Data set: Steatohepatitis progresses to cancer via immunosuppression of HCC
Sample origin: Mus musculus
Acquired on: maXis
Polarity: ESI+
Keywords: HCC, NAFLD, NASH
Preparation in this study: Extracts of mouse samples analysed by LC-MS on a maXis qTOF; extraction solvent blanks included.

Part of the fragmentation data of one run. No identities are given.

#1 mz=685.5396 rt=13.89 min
685.5403 = 100
683.5513 = 24
682.5410 = 16
101.0720 = 7
617.4880 = 7
239.0975 = 5
664.6298 = 5
529.4944 = 5
239.1635 = 5
347.2510 = 5
682.6447 = 5
386.2279 = 5
682.9843 = 5
683.6359 = 4
621.2788 = 4
330.6812 = 4
106.0702 = 3
442.9344 = 3

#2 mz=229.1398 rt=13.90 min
229.1391 = 100
119.9734 = 13
163.9680 = 12
145.9535 = 10
162.9762 = 10
186.9810 = 8
206.9943 = 7
174.0666 = 6
184.8848 = 6
189.0966 = 4

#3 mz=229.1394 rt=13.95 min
229.1409 = 100
149.0739 = 16
182.8990 = 12
186.9809 = 12
125.0709 = 7
183.9649 = 7
184.8912 = 7
119.9759 = 6
152.1223 = 6
162.0904 = 6
181.9788 = 6
90.9753 = 6
120.9720 = 4
158.9619 = 4
187.1172 = 4
81.9014 = 4

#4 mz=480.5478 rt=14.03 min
480.5501 = 100
478.4987 = 4
256.2661 = 4
189.0624 = 4
442.8376 = 4
83.0817 = 3
252.9632 = 3
477.1716 = 3
207.2168 = 3
460.4357 = 3
477.0124 = 3
478.7289 = 2
405.7022 = 2
290.0108 = 2
478.4632 = 2

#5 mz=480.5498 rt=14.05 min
480.5477 = 100
229.2325 = 7
256.3003 = 7
256.2788 = 6
207.0320 = 5
478.5328 = 5
458.3598 = 5
237.1117 = 4
468.8135 = 4
256.2361 = 3
285.3303 = 3
336.9781 = 3
355.3771 = 3
215.0915 = 3
267.0014 = 2
478.4665 = 2
278.1367 = 2
270.0708 = 2

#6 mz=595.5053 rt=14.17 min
595.5068 = 100
593.4886 = 17
576.5507 = 5
464.5091 = 5
121.0635 = 4
592.4265 = 4
253.1080 = 3
592.4771 = 3
592.5307 = 3
124.1110 = 3
258.1872 = 3
499.4319 = 3
593.2621 = 3
175.1431 = 2
575.5394 = 2
327.3358 = 2
282.3178 = 2
297.2263 = 2

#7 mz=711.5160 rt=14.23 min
643.5307 = 100
644.5363 = 49
645.5332 = 24
90.9776 = 20
711.5216 = 9
709.5968 = 7
709.5446 = 6
118.0870 = 6
644.6154 = 6
628.7371 = 5
631.0657 = 5
640.5865 = 4
708.4102 = 4
569.4791 = 3
644.1887 = 3
708.2758 = 3
292.9840 = 3
644.4123 = 3

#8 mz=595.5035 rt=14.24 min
595.5049 = 100
593.4895 = 7
292.2979 = 6
106.0674 = 5
281.2478 = 4
140.9978 = 4
283.3214 = 3
593.6089 = 3
593.4453 = 3
259.7382 = 3
467.5392 = 3
464.5234 = 3
189.0513 = 3
576.5566 = 3
211.1381 = 2
354.2992 = 2
591.5262 = 2
592.4741 = 2

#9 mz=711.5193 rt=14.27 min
643.5245 = 100
644.5305 = 33
645.5334 = 10
711.5135 = 8
709.5551 = 8
708.5825 = 6
296.2726 = 5
708.5041 = 5
647.5716 = 5
299.2487 = 4
272.1995 = 4
424.0309 = 4
627.8759 = 4
708.5507 = 4
227.0331 = 3
491.4539 = 3
239.2237 = 3
231.0831 = 3

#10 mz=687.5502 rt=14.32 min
687.5524 = 100
617.5139 = 48
685.5542 = 34
618.5134 = 28
685.4704 = 14
101.0736 = 12
684.5558 = 10
447.3819 = 7
620.5198 = 6
685.4233 = 5
416.3459 = 5
81.0722 = 5
683.5532 = 4
553.5043 = 4
621.5454 = 4
667.7886 = 4
167.1118 = 4
619.5004 = 4

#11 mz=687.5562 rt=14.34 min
687.5573 = 100
617.5154 = 59
685.5624 = 29
618.5091 = 22
685.5143 = 14
90.9759 = 8
619.5177 = 6
684.5390 = 5
405.2841 = 5
617.4520 = 5
679.4553 = 4
356.2785 = 4
667.7763 = 4
264.1747 = 4
658.9515 = 4
306.2167 = 4
328.3064 = 4
544.4882 = 4

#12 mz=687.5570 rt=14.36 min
687.5543 = 100
617.5066 = 46
618.5121 = 34
685.5754 = 21
619.5347 = 8
684.5826 = 8
683.5950 = 6
488.4216 = 5
263.1665 = 5
290.2222 = 5
685.5056 = 5
313.2817 = 5
685.4608 = 4
367.2862 = 3
587.4822 = 3
376.2937 = 3
634.4382 = 3
90.9777 = 3

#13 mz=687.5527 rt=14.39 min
687.5515 = 100
617.5059 = 34
685.5718 = 28
684.5571 = 16
618.5106 = 11
685.4406 = 6
619.5239 = 6
683.5640 = 6
683.5352 = 4
297.2613 = 4
223.1136 = 3
682.2579 = 3
487.3500 = 3
566.7686 = 3
291.1620 = 3
557.4592 = 3
615.2313 = 3
95.0876 = 3

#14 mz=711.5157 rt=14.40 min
643.5278 = 100
644.5367 = 47
709.5344 = 8
645.5423 = 7
709.5828 = 7
435.2609 = 6
221.0787 = 6
644.0181 = 6
642.5679 = 5
339.2820 = 5
667.7908 = 4
667.5028 = 4
644.4199 = 4
687.1319 = 4
708.4605 = 4
510.3259 = 4
643.4590 = 4
384.2675 = 3

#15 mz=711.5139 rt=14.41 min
643.5286 = 100
644.5279 = 30
90.9749 = 7
645.5369 = 7
711.5233 = 6
709.5668 = 6
470.7852 = 5
361.3140 = 4
607.3679 = 4
361.2675 = 3
644.4269 = 3
687.1497 = 3
233.1873 = 3
195.9960 = 3
675.5267 = 3
223.0951 = 3
305.2457 = 3
339.2820 = 3

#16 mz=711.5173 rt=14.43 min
643.5275 = 100
644.5340 = 60
645.5340 = 14
708.4497 = 10
101.0706 = 8
708.4121 = 8
431.5255 = 8
526.5153 = 6
709.9941 = 6
711.5077 = 6
306.2853 = 6
644.3915 = 6
538.5153 = 5
97.0731 = 5
518.7994 = 5
709.3976 = 5
90.9761 = 5
643.3409 = 5

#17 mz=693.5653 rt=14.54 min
693.5641 = 100
690.5705 = 10
691.4507 = 5
691.5786 = 5
689.5592 = 3
353.2756 = 3
633.4832 = 2
634.4848 = 2
101.0689 = 2
659.4869 = 2
689.1373 = 2
690.2938 = 2
226.9452 = 2
315.1990 = 1
337.2720 = 1
282.2678 = 1
325.1797 = 1
385.2437 = 1

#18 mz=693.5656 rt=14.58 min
693.5646 = 100
690.5763 = 9
691.5831 = 8
689.5762 = 4
691.4510 = 4
633.5053 = 4
101.0724 = 3
254.1720 = 3
322.2114 = 3
216.9318 = 3
691.6526 = 3
633.4709 = 3
637.7134 = 3
253.1251 = 3
311.2894 = 3
639.4221 = 3
690.4371 = 2
296.9085 = 2

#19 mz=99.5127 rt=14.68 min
97.0101 = 100
88.0050 = 58
98.0089 = 15
89.0058 = 8
78.9995 = 8
83.9994 = 6
74.9388 = 5
91.9845 = 4
96.0075 = 3
84.9454 = 2

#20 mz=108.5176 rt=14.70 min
98.0156 = 100
88.0043 = 54
96.0077 = 45
97.0100 = 40
100.0155 = 25
106.0143 = 24
87.0043 = 18
89.0074 = 17
101.0130 = 15
97.9507 = 13
79.9374 = 11

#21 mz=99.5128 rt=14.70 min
97.0098 = 100
88.0045 = 46
98.0066 = 23
89.0037 = 8
87.0046 = 5
74.9399 = 4
97.0415 = 3
97.1074 = 2
80.0475 = 2

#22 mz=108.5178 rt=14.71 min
87.0047 = 100
98.0138 = 92
96.0097 = 80
88.0050 = 19
97.0113 = 18
106.0144 = 17
107.0163 = 16
98.9108 = 14
105.9944 = 12
77.9979 = 11
100.0171 = 9
98.9988 = 8
98.9469 = 4

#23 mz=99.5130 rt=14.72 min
97.0097 = 100
88.0066 = 37
87.0058 = 26
98.0062 = 12
96.0075 = 8
92.9453 = 8
77.9991 = 6
89.0018 = 6
88.0310 = 4
82.0127 = 3
89.9504 = 3
90.9468 = 3
84.9447 = 2
78.9989 = 2
83.9993 = 2

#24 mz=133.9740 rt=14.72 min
115.9633 = 100
133.9754 = 51
92.9042 = 34
74.9371 = 26
92.9476 = 25
110.9602 = 21
110.0195 = 14
116.9686 = 12
121.0255 = 12
117.9612 = 12
91.9021 = 10
101.9442 = 10
113.0171 = 9
87.0949 = 9
122.9661 = 9
86.9557 = 8
126.9673 = 7
110.9178 = 6

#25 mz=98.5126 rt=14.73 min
96.0096 = 100
87.0054 = 99
97.0100 = 57
88.0051 = 25
86.0070 = 22
77.9997 = 22
95.0113 = 13
90.9483 = 9
92.9467 = 7
88.9519 = 5
89.0127 = 5
87.0890 = 4
95.0283 = 4
89.9514 = 3

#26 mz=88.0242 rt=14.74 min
86.0068 = 100
78.0009 = 58
77.0016 = 27
85.0087 = 10

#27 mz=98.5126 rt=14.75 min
87.0052 = 100
96.0097 = 91
86.0081 = 9
88.0056 = 7
77.9995 = 6
95.0133 = 6
97.0090 = 5
90.9492 = 3
89.0037 = 3
77.0003 = 2

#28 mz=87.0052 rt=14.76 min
87.0065 = 100
84.0148 = 49
85.0127 = 42
82.0556 = 30
77.0042 = 22

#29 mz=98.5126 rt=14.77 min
87.0050 = 100
96.0099 = 88
77.9997 = 15
90.9470 = 10
95.0129 = 9
97.0098 = 6
82.9976 = 4
86.0064 = 4
88.0047 = 2

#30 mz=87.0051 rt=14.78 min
87.0039 = 100
77.0010 = 57
84.0117 = 46

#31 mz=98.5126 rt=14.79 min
87.0052 = 100
96.0100 = 76
95.0123 = 8
86.0088 = 6
90.9482 = 6
97.0091 = 5
78.0002 = 4
88.0042 = 3
89.0067 = 2

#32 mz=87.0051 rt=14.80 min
86.0079 = 100
87.0040 = 39
85.9823 = 9
86.9098 = 5

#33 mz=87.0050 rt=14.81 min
77.0017 = 100
87.0029 = 57

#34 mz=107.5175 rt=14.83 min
86.0077 = 100
95.0128 = 99
93.0218 = 61
77.0020 = 56
96.0099 = 41
87.0047 = 37
88.9502 = 21
104.0211 = 18
105.8512 = 8

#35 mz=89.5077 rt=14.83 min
87.0051 = 100
86.0075 = 9
77.9999 = 7

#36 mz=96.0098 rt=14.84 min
93.0191 = 100
87.0068 = 95
96.0079 = 93
78.0011 = 80
94.0130 = 71
86.0083 = 68
93.0009 = 66

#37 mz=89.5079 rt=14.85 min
87.0052 = 100
86.0072 = 13
78.0001 = 6

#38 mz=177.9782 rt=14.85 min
149.0098 = 100
131.0024 = 75
155.9765 = 69
164.0498 = 67
84.9606 = 53
152.9796 = 48
171.9740 = 48
136.9302 = 45
114.9737 = 43
119.0501 = 41
138.9795 = 39
167.0206 = 35
116.9755 = 33
153.9684 = 33
151.9237 = 32
162.0039 = 32
137.9647 = 31
135.9170 = 29

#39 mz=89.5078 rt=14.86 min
87.0050 = 100
86.0071 = 11
77.9997 = 7

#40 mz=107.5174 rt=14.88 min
93.0220 = 100
86.0072 = 57
95.0112 = 40
87.0058 = 30
104.0188 = 16
105.9322 = 10
96.0063 = 8
90.9507 = 7

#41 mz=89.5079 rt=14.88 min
87.0049 = 100
86.0071 = 11
78.0003 = 6

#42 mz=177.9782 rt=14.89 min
149.0102 = 100
135.9449 = 83
167.0232 = 81
115.9820 = 64
91.0555 = 53
155.9762 = 49
128.9488 = 48
146.9744 = 40
138.9838 = 39
162.0764 = 39
154.9890 = 31
130.9946 = 30
155.9341 = 30
165.9800 = 29
136.9607 = 28
141.9585 = 27
153.9774 = 25
166.9783 = 25

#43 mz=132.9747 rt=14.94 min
86.0972 = 100
113.9629 = 89
121.9675 = 22
112.0208 = 13
89.0151 = 11
122.0173 = 10
118.9912 = 9
93.9542 = 8
114.9669 = 8
131.0263 = 8
121.0343 = 8
107.0106 = 7
108.9573 = 7
85.0327 = 7
117.9628 = 7
90.9462 = 6
105.0707 = 6
115.9660 = 4

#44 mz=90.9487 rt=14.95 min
87.0057 = 100
90.9466 = 12
78.0005 = 8
76.9331 = 3
88.0086 = 3

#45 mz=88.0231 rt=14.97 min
78.0019 = 100
86.0074 = 99
77.0018 = 26
88.0260 = 26
80.0007 = 25
82.9359 = 13

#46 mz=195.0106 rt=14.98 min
155.9718 = 100
164.9828 = 95
173.9813 = 83
131.0027 = 25
142.9554 = 25
191.9909 = 21
192.9855 = 21
170.9703 = 20
111.9851 = 20
129.9961 = 20
149.0068 = 20
90.9492 = 18
127.9409 = 16
146.9791 = 16
142.9807 = 15
156.9782 = 15
169.9418 = 14
120.9597 = 13

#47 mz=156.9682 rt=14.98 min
114.9728 = 100
150.9668 = 60
135.9465 = 55
90.9489 = 50
153.9549 = 37
132.9565 = 30
97.9686 = 26
128.9470 = 23
131.9725 = 20
141.9588 = 19
113.9636 = 14
115.9628 = 13
98.9713 = 11
116.9751 = 10
100.9457 = 10
108.9567 = 10
139.9607 = 10
133.9642 = 10

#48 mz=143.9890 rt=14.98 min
113.9638 = 100
97.9681 = 96
121.9660 = 60
131.9692 = 49
84.9615 = 37
90.9484 = 31
122.0206 = 27
118.9658 = 19
123.9631 = 18
118.9403 = 17
114.9666 = 16
115.9644 = 15
136.9590 = 14
108.9579 = 12
116.9726 = 11
125.9366 = 11
98.9534 = 10
117.9624 = 10

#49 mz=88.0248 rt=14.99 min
86.0090 = 100
78.0010 = 90
82.9982 = 56
74.9403 = 24
77.0051 = 18
81.9374 = 16
88.0250 = 14

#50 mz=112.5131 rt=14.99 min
97.0101 = 100
90.9485 = 77
88.0048 = 61
87.0051 = 31
106.0158 = 31
99.0123 = 23
100.9447 = 22
98.0063 = 14
96.0110 = 14
88.9534 = 12
78.9995 = 10
107.0103 = 9
99.9482 = 9
89.0021 = 9
103.9420 = 7
108.9583 = 6
91.9479 = 5
109.0191 = 5

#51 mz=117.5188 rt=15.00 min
74.9398 = 100
90.9483 = 100
115.9629 = 86
94.9357 = 53
93.9504 = 47
113.9642 = 46
105.0093 = 37
92.9476 = 36
107.0249 = 36
107.9476 = 36
108.0138 = 36
112.9772 = 36
91.9666 = 33
98.0182 = 31
98.9761 = 29
101.9642 = 29
110.9474 = 28
114.9633 = 23
